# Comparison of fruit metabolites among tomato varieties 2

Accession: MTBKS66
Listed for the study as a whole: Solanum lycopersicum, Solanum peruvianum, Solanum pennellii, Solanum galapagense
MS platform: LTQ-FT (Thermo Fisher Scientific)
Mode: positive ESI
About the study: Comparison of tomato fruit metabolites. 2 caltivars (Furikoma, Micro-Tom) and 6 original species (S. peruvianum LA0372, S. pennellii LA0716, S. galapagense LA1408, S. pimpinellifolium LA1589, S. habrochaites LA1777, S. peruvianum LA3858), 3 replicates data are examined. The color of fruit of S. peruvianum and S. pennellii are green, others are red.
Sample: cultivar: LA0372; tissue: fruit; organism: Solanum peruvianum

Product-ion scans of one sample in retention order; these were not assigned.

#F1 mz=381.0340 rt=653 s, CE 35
311.9802[0.322]
312.9765[1.000]

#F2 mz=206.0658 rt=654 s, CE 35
102.0392[0.073]
160.1451[0.145]
188.0600[1.000]

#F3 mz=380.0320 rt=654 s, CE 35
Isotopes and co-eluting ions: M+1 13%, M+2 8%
311.9060[1.000]

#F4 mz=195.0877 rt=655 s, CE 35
138.1698[1.000]

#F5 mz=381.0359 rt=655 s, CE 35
311.9481[0.325]
312.9635[1.000]

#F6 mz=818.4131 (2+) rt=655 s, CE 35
308.2011[0.046]
472.1799[0.067]
571.3453[0.058]
642.2994[0.057]
665.9766[0.175]
679.9938[0.616]
687.6801[0.063]
688.3236[0.035]
722.6061[0.077]
728.2806[0.047]
736.5067[0.734]
744.5646[0.202]
764.6220[0.037]
777.7838[0.382]
778.5009[0.167]
786.5767[1.000]
787.6234[0.032]
801.0371[0.210]
801.9322[0.036]
808.2864[0.067]
994.3418[0.068]
995.4587[0.050]
1065.4141[0.141]
1066.4559[0.084]
1164.4832[0.454]
1165.4967[0.167]
1181.5632[0.038]
1221.5237[0.147]
1222.5443[0.048]
1358.5140[0.062]
1359.6078[0.054]

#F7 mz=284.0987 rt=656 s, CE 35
152.0107[1.000]
172.0439[0.044]

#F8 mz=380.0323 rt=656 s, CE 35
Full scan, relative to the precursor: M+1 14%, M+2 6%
311.9266[1.000]

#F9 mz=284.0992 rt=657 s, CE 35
152.0634[1.000]

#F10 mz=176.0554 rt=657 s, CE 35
130.1054[0.105]
158.0483[1.000]

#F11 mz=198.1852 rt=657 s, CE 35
71.0391[0.133]
83.1072[1.000]
83.9707[0.042]
95.1218[0.430]
114.1171[0.389]
121.1528[0.598]
135.1628[0.111]
138.1180[0.094]
153.0895[0.046]
154.1528[0.212]
163.1914[0.195]
180.0778[0.972]
188.8305[0.157]

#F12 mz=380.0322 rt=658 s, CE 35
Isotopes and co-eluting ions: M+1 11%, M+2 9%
311.9888[1.000]

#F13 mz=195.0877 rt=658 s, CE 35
138.1369[1.000]
177.0347[0.031]

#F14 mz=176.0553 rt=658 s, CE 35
130.0379[0.118]
158.0262[1.000]

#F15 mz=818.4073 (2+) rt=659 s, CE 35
455.3146[0.065]
472.2242[0.170]
571.0718[0.058]
625.3669[0.056]
642.2803[0.087]
665.9750[0.287]
671.3079[0.059]
680.0679[0.706]
688.1441[0.138]
722.4177[0.258]
723.0582[0.110]
728.1181[0.071]
736.2552[0.766]
736.9523[0.454]
744.6685[0.202]
764.0857[0.049]
777.9944[1.000]
786.3433[0.864]
787.0125[0.661]
795.2247[0.050]
800.8419[0.284]
801.7334[0.186]
808.4630[0.107]
809.4295[0.077]
994.4078[0.216]
995.5869[0.076]
1065.3773[0.251]
1066.4036[0.143]
1136.4381[0.088]
1137.6543[0.048]
1164.5685[0.660]
1165.6152[0.291]
1221.4712[0.242]
1222.5077[0.129]
1358.6342[0.133]
1359.7019[0.057]

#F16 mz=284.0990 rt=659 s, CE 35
152.0328[1.000]

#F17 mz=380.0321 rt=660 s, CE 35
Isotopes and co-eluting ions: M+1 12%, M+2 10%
311.9142[1.000]

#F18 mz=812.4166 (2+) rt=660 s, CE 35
308.1874[0.032]
666.6812[0.117]
667.5027[0.120]
680.5515[0.427]
681.3867[0.457]
723.0097[0.074]
724.0058[0.113]
728.1035[0.034]
729.0843[0.073]
737.0347[0.630]
737.9078[1.000]
789.4616[0.308]
794.6083[0.168]
795.4184[0.036]
803.1511[0.055]
996.3745[0.031]
1066.5260[0.051]
1067.5231[0.065]
1068.4958[0.056]
1164.7556[0.033]
1165.5602[0.122]
1166.5676[0.191]
1167.5234[0.134]
1222.5575[0.035]
1223.5986[0.053]
1224.6418[0.073]

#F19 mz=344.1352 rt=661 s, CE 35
136.1582[0.095]
182.1236[1.000]
269.2177[0.278]
276.0749[0.067]
326.1063[0.683]

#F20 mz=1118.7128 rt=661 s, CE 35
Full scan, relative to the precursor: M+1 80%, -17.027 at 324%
1100.2767[1.000]

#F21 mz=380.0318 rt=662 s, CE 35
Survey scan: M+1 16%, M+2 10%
311.9814[1.000]

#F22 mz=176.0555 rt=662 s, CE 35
130.1316[0.155]
158.0247[1.000]

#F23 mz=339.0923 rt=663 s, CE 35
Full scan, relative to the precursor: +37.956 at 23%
127.1048[0.063]
141.1087[0.088]
177.1165[1.000]
226.9955[0.140]
285.0855[0.031]
303.1808[0.052]
320.8023[0.136]

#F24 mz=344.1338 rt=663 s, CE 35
136.1547[0.095]
182.1187[0.995]
225.0972[0.045]
269.1071[0.419]
275.9698[0.074]
326.0843[1.000]

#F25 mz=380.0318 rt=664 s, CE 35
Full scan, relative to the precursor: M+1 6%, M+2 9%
311.9545[1.000]

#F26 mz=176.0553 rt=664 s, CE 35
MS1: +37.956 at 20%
130.1125[0.153]
158.0013[1.000]

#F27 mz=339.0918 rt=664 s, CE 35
127.1017[0.081]
141.0602[0.057]
162.9720[0.052]
177.0860[1.000]
226.9767[0.082]
293.0911[0.049]
303.0977[0.097]
321.1312[0.234]

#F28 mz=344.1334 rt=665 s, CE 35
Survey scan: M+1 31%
182.1397[0.761]
225.1544[0.042]
269.1168[0.415]
276.0476[0.046]
326.0859[1.000]
327.1327[0.034]

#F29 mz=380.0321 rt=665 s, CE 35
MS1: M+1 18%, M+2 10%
311.9481[1.000]

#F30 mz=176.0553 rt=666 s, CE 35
130.1659[0.149]
158.0387[1.000]

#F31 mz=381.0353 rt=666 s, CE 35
311.9973[0.281]
312.9940[1.000]

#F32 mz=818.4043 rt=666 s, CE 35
455.1305[0.033]
472.2418[0.065]
571.4481[0.043]
642.2664[0.042]
666.0867[0.235]
680.0084[0.550]
687.7582[0.066]
722.3986[0.064]
723.0089[0.033]
730.8217[0.033]
736.5063[0.734]
744.4817[0.191]
777.8089[0.349]
778.5111[0.187]
786.5878[1.000]
796.0557[0.032]
801.1339[0.143]
808.3609[0.039]

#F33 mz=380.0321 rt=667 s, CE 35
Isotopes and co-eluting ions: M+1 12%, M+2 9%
311.9445[1.000]

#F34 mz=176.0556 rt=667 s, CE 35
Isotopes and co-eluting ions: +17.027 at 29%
130.0675[0.160]
158.0010[1.000]

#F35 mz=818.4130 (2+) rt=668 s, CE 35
472.3033[0.067]
571.2904[0.068]
666.1301[0.141]
680.0239[0.574]
688.1084[0.034]
722.6602[0.098]
736.2940[0.467]
737.0298[0.287]
744.5533[0.120]
764.6300[0.034]
777.6915[0.281]
778.3423[0.155]
786.5930[1.000]
795.7967[0.051]
800.7910[0.077]
801.6143[0.096]
808.3687[0.060]
994.5009[0.102]
995.4975[0.036]
1065.4487[0.248]
1066.5117[0.092]
1164.4978[0.380]
1165.5942[0.211]
1221.4404[0.168]
1222.5325[0.087]
1358.6899[0.100]
1359.5568[0.037]

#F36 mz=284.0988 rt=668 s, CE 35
152.0390[1.000]
172.0569[0.040]

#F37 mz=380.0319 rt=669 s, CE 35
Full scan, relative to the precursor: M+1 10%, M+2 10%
311.9416[1.000]

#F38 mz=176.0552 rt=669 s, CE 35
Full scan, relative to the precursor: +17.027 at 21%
130.0205[0.149]
158.0727[1.000]

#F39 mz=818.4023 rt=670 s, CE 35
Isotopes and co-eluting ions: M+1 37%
455.3305[0.065]
472.2291[0.091]
571.3705[0.057]
642.1633[0.031]
665.9441[0.187]
680.0859[0.622]
687.6749[0.043]
722.4463[0.124]
727.7355[0.040]
736.2872[0.406]
736.9693[0.192]
744.3917[0.082]
745.2235[0.039]
778.0747[0.494]
786.5785[1.000]
795.9567[0.060]
800.5382[0.037]
801.1874[0.146]
801.9639[0.070]
808.5028[0.035]

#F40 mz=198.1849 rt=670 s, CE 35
71.1015[0.202]
91.0970[0.036]
95.1279[0.534]
99.0934[0.109]
111.1010[0.335]
114.1142[0.331]
119.1092[0.047]
124.1667[0.057]
125.1000[0.259]
137.1575[0.182]
139.1582[0.149]
152.1444[0.154]
153.0031[0.074]
154.0605[0.400]
154.9889[0.066]
156.1850[0.153]
170.1295[0.096]
180.0842[1.000]
181.1411[0.186]
